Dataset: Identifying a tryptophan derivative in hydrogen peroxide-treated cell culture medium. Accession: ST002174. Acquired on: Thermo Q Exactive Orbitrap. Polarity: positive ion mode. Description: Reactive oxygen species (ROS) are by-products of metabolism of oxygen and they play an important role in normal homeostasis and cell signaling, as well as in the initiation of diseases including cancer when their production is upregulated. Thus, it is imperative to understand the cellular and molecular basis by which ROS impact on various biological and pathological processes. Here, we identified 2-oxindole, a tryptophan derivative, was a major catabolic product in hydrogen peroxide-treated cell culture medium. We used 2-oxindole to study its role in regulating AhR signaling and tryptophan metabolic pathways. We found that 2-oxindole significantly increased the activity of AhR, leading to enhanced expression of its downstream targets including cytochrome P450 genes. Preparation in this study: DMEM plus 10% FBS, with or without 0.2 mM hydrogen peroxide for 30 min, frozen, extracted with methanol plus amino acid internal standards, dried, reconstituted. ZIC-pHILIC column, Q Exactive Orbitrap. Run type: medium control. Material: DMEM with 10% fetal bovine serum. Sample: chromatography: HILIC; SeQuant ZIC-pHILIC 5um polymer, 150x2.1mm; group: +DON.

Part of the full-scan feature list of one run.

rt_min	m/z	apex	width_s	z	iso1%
7.99	108.060	5.0e4	18	-	-
7.99	161.091	3.5e4	13	-	-
7.99	234.014	2.5e4	17	-	-
7.99	162.454	2.5e4	10	-	-
7.99	93.045	2.5e4	29	-	-
7.99	361.145	2.3e4	14	-	-
8.02	212.039	1.4e5	25	-	-
8.02	138.019	9.6e4	13	-	-
8.02	249.060	9.2e4	17	-	-
8.02	178.054	7.3e4	16	-	-
8.02	159.091	6.5e4	17	-	-
8.02	133.004	5.2e4	13	-	-
8.02	109.043	3.2e4	16	-	-
8.02	155.054	2.4e4	11	-	-
8.02	170.060	2.2e4	11	-	-
8.04	150.025	2.6e5	14	-	-
8.04	243.052	8.6e4	17	-	-
8.04	111.059	5.7e4	17	-	-
8.04	184.071	4.1e4	20	-	-
8.04	276.071	3.9e4	17	-	-
8.04	260.094	3.0e4	14	-	-
8.04	108.067	2.9e4	14	-	-
8.04	166.107	2.7e4	12	-	-
8.04	158.032	2.6e4	12	-	-
8.04	157.097	2.6e4	15	-	-
8.04	270.057	2.4e4	13	-	-
8.06	132.081	3.5e4	20	-	-
8.08	146.060	1.1e5	15	-	-
8.08	124.041	3.5e4	25	-	-
8.08	188.117	3.1e4	20	-	-
8.08	109.076	2.8e4	11	-	-
8.08	157.097	2.7e4	8	-	-
8.08	206.094	2.5e4	21	-	-
8.08	218.033	2.4e4	14	-	-
8.08	288.154	2.4e4	24	-	-
8.08	161.092	2.3e4	9	-	-
8.10	164.091	1.7e5	16	-	-
8.10	70.066	6.7e4	15	-	-
8.10	118.065	5.5e4	17	-	-
8.10	272.125	4.9e4	16	-	-
